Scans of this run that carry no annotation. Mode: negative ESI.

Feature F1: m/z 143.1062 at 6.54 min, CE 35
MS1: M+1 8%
m/z              интенсивность
57.0330          20
59.0123          35
71.0122          13
71.0486          29
73.0280          41
74.0232          12
83.0487          38
85.0279          14
87.0071          38
89.0130          50
97.0644          42
99.0437          154
99.0801          71
100.0025         145
100.0389         14
100.0754         15
113.0229         22
115.0385         20
116.0236         27
117.0083         11
125.0594         56
143.1062         1000

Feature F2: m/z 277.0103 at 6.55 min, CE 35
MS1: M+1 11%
m/z              интенсивность
102.0076         21
178.0139         22
190.0146         44
206.0095         1000
207.0127         94
277.0098         149

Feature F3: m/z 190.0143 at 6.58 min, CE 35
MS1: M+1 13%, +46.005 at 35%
m/z              интенсивность
65.0130          5
65.9968          13
93.0078          7
114.0079         17
121.0026         10
136.0139         6
136.9981         14
164.0092         8
190.0145         1000

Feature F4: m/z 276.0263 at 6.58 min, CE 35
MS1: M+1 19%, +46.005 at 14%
m/z              интенсивность
102.0081         29
178.0140         45
180.0301         78
181.0142         25
190.0145         161
194.0088         25
205.0255         169
206.0095         1000
233.0212         26
249.0170         33
276.0269         86

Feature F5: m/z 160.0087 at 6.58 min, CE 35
m/z              интенсивность
59.0122          65
65.0130          1000
65.9970          526
71.0122          65
73.0279          88
77.0130          102
85.0279          82
87.0070          52
89.0131          261
90.0082          917
102.0079         131
105.0078         405
113.0227         51
116.0239         45
116.0490         113
117.0191         774
118.0032         98
128.0112         134
130.0495         77
133.0028         598
133.0140         212
133.0642         69

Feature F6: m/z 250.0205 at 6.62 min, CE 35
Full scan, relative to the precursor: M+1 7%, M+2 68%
m/z              интенсивность
93.0079          85
102.0083         51
109.0028         196
126.0084         30
136.0137         62
136.9977         98
152.0089         27
153.0189         29
166.0529         150
168.0302         54
178.0142         30
179.0214         25
180.0039         1000
180.0296         653
196.0253         74
206.0095         78
207.0148         137
207.0412         67
222.0524         74

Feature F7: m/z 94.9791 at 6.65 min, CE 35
m/z              интенсивность
76.9686          1000
94.9791          606

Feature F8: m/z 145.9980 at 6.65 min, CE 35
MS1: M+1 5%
m/z              интенсивность
65.9971          1000
67.0004          30
102.0083         78
119.0065         21
145.9981         444

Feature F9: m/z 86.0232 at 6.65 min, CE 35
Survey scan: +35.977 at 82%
m/z              интенсивность
59.0124          13
86.0233          1000

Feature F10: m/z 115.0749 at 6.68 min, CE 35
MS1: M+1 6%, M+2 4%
m/z              интенсивность
59.0124          90
69.0332          13
71.0124          109
71.0487          480
72.0439          29
73.0392          18
74.0233          35
74.9922          10
87.0547          11
88.0390          12
89.0129          41
97.0280          68
97.0393          14
98.0230          44
115.0749         1000

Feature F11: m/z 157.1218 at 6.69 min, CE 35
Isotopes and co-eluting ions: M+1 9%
m/z              интенсивность
83.0123          18
90.9697          27
102.0082         738
113.0592         118
113.0956         31
130.0031         205
139.0747         17
157.1219         1000

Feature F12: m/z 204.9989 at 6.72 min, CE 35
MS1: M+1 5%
m/z              интенсивность
89.0130          27
89.9970          106
90.0082          115
102.0082         230
117.0079         78
121.9980         30
133.9981         1000
149.9929         691
161.0184         23
161.9929         93
166.0530         21
177.9888         183
178.0143         399

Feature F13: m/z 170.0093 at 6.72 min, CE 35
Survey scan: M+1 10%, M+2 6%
m/z              интенсивность
65.0131          65
65.9970          484
67.0004          95
83.0236          101
89.0129          109
90.0084          73
96.9586          210
100.9867         185
102.0082         151
116.0240         123
118.0033         492
126.0910         71
126.0990         73
127.0134         88
127.0750         340
127.1115         105
127.9974         110
142.1223         142
142.9639         373
144.0188         1000
153.0904         121
170.0100         560

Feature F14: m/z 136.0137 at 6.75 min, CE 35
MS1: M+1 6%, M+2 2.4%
m/z              интенсивность
65.0131          778
65.9971          1000
93.0079          76
109.0028         128
109.9405         227
136.0137         758

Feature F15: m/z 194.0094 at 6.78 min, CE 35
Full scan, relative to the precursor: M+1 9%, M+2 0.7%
m/z              интенсивность
65.9971          1000
102.0082         457
118.0030         25
142.0030         22
164.0113         29
166.0146         36
194.0094         729

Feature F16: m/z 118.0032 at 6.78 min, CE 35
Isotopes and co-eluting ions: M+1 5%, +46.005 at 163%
m/z              интенсивность
53.9530          6
65.9971          69
73.0281          8
74.0314          10
118.0032         1000

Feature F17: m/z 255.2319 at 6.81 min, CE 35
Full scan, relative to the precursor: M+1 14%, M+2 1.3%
m/z              интенсивность
255.2319         1000
255.2870         6

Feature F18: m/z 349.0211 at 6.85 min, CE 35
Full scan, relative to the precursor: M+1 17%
m/z              интенсивность
157.0141         59
165.0193         1000
190.0143         87
206.0096         49
266.0211         117
293.0321         134
294.0156         232
321.0264         108
349.0201         260

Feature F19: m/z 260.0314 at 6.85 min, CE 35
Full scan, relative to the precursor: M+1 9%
m/z              интенсивность
190.0145         1000
206.0095         34
217.0256         365
260.0320         20

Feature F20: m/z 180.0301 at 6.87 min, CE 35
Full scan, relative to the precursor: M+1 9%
m/z              интенсивность
65.0131          24
65.9971          16
66.0164          18
67.0004          8
109.0028         17
109.0220         6
110.0062         20
126.0083         88
136.0138         10
137.0177         11
153.0191         34
180.0302         1000

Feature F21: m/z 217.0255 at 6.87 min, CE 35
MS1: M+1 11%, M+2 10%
m/z              интенсивность
190.0145         1000
217.0256         245

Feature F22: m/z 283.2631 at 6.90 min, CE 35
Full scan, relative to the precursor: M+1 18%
m/z              интенсивность
190.0146         7
256.0368         38
283.2631         1000

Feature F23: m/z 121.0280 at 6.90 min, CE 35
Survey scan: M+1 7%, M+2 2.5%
m/z              интенсивность
65.9971          413
66.0336          9
71.0316          14
79.9560          13
93.0331          129
94.0285          62
94.9914          28
121.0281         1000

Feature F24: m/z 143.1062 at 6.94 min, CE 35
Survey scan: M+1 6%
m/z              интенсивность
57.0330          20
59.0124          36
65.9969          9
69.0332          10
71.0123          11
71.0487          22
73.0280          44
74.0232          11
83.0487          37
85.0279          14
87.0073          52
89.0130          40
97.0643          33
99.0437          147
99.0801          72
100.0025         120
100.0752         13
113.0228         14
115.0383         22
116.0239         19
125.0594         61
143.1062         1000

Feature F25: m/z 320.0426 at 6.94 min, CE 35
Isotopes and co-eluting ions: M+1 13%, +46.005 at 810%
m/z              интенсивность
104.9765         5
112.9979         14
141.0192         15
165.0193         264
190.0144         120
206.0094         8
207.0408         8
222.0049         14
241.0254         7
247.1623         7
255.0295         12
265.0122         7
266.0205         46
279.0284         24
293.0044         18
293.0322         194
293.0655         9
304.0238         84
313.7026         7
320.0427         1000

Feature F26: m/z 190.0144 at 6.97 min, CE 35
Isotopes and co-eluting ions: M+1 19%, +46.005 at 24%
m/z              интенсивность
65.9972          18
111.0071         6
114.0081         17
121.0027         7
136.9974         10
148.0138         6
164.0093         9
190.0145         1000

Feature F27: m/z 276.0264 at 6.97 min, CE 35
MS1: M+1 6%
m/z              интенсивность
102.0080         33
166.0533         26
178.0144         45
180.0303         70
190.0145         185
194.0096         27
205.0256         163
206.0095         1000
233.0203         21
249.0157         35
276.0267         91

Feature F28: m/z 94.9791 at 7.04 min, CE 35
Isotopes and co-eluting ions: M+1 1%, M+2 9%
m/z              интенсивность
76.9685          1000
94.9791          566

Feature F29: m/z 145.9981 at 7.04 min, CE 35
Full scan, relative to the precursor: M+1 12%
m/z              интенсивность
65.9971          1000
67.0006          27
87.0070          20
102.0083         89
145.9981         437

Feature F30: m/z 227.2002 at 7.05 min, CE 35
m/z              интенсивность
73.0279          25
102.0081         62
118.0032         36
128.0237         59
135.0295         25
141.0193         25
155.0069         35
156.0188         30
156.0303         67
157.0142         39
157.9983         58
172.0140         25
172.9974         35
181.9970         42
183.0289         84
183.1374         24
184.0251         50
199.0246         38
200.0071         72
201.0040         111
209.0095         38
227.2006         1000

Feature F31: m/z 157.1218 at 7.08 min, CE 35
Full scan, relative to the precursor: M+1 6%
m/z              интенсивность
83.0122          20
90.9698          44
97.0644          15
102.0083         690
113.0592         127
113.0955         31
130.0032         184
139.0750         18
157.1219         1000

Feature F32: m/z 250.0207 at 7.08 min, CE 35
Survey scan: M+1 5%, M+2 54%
m/z              интенсивность
93.0079          80
102.0083         43
109.0027         178
126.0076         20
136.0138         51
136.9977         87
152.0089         23
153.0186         23
166.0529         143
168.0302         44
178.0143         22
179.0211         24
180.0038         1000
180.0294         578
196.0251         70
206.0096         77
207.0148         140
207.0413         62
208.0439         23
222.0517         70

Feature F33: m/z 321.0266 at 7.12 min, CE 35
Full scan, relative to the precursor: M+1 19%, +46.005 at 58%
m/z              интенсивность
165.0193         1000
166.0223         22
190.0144         78
266.0211         121
293.0322         132

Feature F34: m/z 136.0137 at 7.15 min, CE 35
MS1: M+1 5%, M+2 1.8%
m/z              интенсивность
65.0131          699
65.9971          1000
67.0004          22
93.0080          82
109.0029         111
109.9405         225
136.0137         776

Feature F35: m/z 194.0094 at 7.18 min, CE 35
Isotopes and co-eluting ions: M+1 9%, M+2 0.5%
m/z              интенсивность
65.9971          1000
102.0083         439
142.0034         32
166.0143         31
194.0094         724

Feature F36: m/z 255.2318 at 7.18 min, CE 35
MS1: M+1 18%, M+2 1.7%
m/z              интенсивность
255.2320         1000
255.2882         7

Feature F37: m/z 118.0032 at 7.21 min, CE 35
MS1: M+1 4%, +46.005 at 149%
m/z              интенсивность
55.8954          6
59.8883          6
65.9970          77
74.0233          13
74.9700          6
103.8727         8
118.0032         1000

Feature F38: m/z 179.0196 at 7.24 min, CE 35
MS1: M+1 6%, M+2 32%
m/z              интенсивность
65.0131          1000
65.9971          589
87.0071          35
93.0078          44
108.0188         201
109.0028         830
126.0089         36
136.0137         494
152.0087         76
161.0446         33
161.9930         39
179.0218         113

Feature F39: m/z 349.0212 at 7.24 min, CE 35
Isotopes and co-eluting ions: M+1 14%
m/z              интенсивность
157.0141         61
165.0192         1000
180.0299         23
190.0143         90
206.0093         49
266.0210         108
279.0289         24
293.0320         122
294.0155         239
321.0265         97
349.0204         279

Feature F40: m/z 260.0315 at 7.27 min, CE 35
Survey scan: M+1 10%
m/z              интенсивность
190.0145         1000
206.0095         32
217.0256         383
260.0321         21

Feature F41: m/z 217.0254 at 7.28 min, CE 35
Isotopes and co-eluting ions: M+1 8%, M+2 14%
m/z              интенсивность
190.0144         1000
217.0255         256

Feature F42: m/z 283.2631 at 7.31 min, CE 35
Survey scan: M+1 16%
m/z              интенсивность
190.0145         8
256.0368         33
283.2630         1000

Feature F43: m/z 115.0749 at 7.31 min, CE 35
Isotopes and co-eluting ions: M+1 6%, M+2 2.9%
m/z              интенсивность
59.0124          91
69.0329          10
71.0125          59
71.0488          472
72.0440          35
72.0522          13
73.0280          15
74.0234          34
74.9923          15
87.0550          15
89.0128          29
96.9760          10
97.0281          48
97.0393          11
98.0232          27
115.0749         1000

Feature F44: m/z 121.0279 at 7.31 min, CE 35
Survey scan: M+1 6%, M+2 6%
m/z              интенсивность
65.9971          368
67.0003          8
71.0122          8
71.0316          9
76.0380          9
79.9558          20
93.0331          114
94.0284          41
94.9914          28
121.0281         1000

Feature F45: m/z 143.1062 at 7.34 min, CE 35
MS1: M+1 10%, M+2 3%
m/z              интенсивность
57.0331          23
59.0124          36
71.0124          10
71.0486          22
73.0281          50
74.0231          12
83.0487          42
85.0278          17
87.0072          35
89.0130          44
97.0645          32
99.0437          121
99.0801          63
100.0025         119
100.0390         14
100.0751         13
113.0229         15
115.0383         9
115.0857         8
116.0237         15
125.0594         62
143.1062         1000

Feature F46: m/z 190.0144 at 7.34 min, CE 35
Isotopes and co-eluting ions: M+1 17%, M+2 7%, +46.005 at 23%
m/z              интенсивность
65.9971          17
93.0075          5
111.0072         5
114.0081         22
121.0029         9
136.9978         17
161.9927         5
164.0094         10
190.0145         1000

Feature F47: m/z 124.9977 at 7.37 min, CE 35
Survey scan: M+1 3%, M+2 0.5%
m/z              интенсивность
51.9942          5
63.9871          5
77.0319          6
81.0079          12
95.1045          6
124.9978         1000

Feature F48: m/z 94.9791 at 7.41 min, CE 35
m/z              интенсивность
76.9686          1000
94.9791          578

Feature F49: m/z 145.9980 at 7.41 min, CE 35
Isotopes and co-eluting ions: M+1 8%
m/z              интенсивность
65.9971          1000
67.0004          25
87.0072          34
102.0083         85
119.0068         25
145.9981         461

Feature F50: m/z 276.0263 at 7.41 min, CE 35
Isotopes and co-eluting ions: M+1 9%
m/z              интенсивность
102.0076         32
178.0145         55
180.0303         75
190.0145         198
194.0094         23
205.0256         168
206.0095         1000
233.0210         22
249.0161         35
276.0269         92

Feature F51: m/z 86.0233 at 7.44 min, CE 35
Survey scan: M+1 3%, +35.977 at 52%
m/z              интенсивность
58.9378          9
59.0123          15
81.6226          10
81.7304          11
86.0233          1000

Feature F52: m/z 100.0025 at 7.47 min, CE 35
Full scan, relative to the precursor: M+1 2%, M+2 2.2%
m/z              интенсивность
56.9944          26
58.0284          28
60.0077          30
72.9917          956
82.0285          33
100.0026         1000

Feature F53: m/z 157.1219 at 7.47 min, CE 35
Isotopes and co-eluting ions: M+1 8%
m/z              интенсивность
83.0126          19
90.9698          51
97.0644          15
102.0083         610
113.0593         109
113.0956         32
129.0543         17
130.0031         157
139.0746         19
157.1219         1000

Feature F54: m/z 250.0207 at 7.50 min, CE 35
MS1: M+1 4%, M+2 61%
m/z              интенсивность
93.0079          88
102.0083         38
109.0028         193
126.0081         22
136.0137         46
136.9977         76
152.0093         25
153.0193         30
166.0529         147
168.0302         38
178.0144         29
179.0213         27
180.0039         1000
180.0296         596
195.0409         21
196.0252         85
206.0094         74
207.0148         138
207.0415         60
222.0524         69

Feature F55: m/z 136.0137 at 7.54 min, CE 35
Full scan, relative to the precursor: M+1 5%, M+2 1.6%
m/z              интенсивность
65.0131          680
65.9971          1000
93.0079          80
109.0028         108
109.9405         219
136.0137         792

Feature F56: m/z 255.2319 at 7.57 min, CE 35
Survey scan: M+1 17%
m/z              интенсивность
255.2320         1000
255.2870         6

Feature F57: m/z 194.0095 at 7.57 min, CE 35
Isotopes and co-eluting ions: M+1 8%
m/z              интенсивность
65.9971          1000
90.0084          23
102.0083         481
142.0032         29
164.0115         24
166.0149         32
194.0094         690

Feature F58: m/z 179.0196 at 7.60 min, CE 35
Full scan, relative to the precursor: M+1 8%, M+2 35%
m/z              интенсивность
65.0131          1000
65.9971          512
87.0073          26
93.0081          45
108.0188         183
109.0028         829
126.0082         37
136.0137         473
152.0086         59
161.0445         28
161.9930         36
179.0222         99

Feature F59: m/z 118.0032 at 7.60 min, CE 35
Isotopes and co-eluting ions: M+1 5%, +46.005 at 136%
m/z              интенсивность
65.9971          72
74.0232          10
74.0313          10
109.8600         7
118.0033         1000

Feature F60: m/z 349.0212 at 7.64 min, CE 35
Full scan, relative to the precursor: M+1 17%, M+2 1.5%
m/z              интенсивность
157.0142         66
165.0192         1000
190.0143         78
206.0096         45
266.0210         110
293.0320         126
294.0155         237
321.0262         108
349.0202         288

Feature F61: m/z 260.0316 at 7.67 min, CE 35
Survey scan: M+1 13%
m/z              интенсивность
190.0144         1000
206.0094         35
217.0255         376
260.0323         25

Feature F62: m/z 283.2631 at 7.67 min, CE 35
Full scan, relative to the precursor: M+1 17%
m/z              интенсивность
190.0141         7
256.0367         33
283.2630         1000

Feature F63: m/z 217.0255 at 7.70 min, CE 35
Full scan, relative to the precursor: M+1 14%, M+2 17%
m/z              интенсивность
190.0145         1000
217.0255         242

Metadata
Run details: a blank or control run
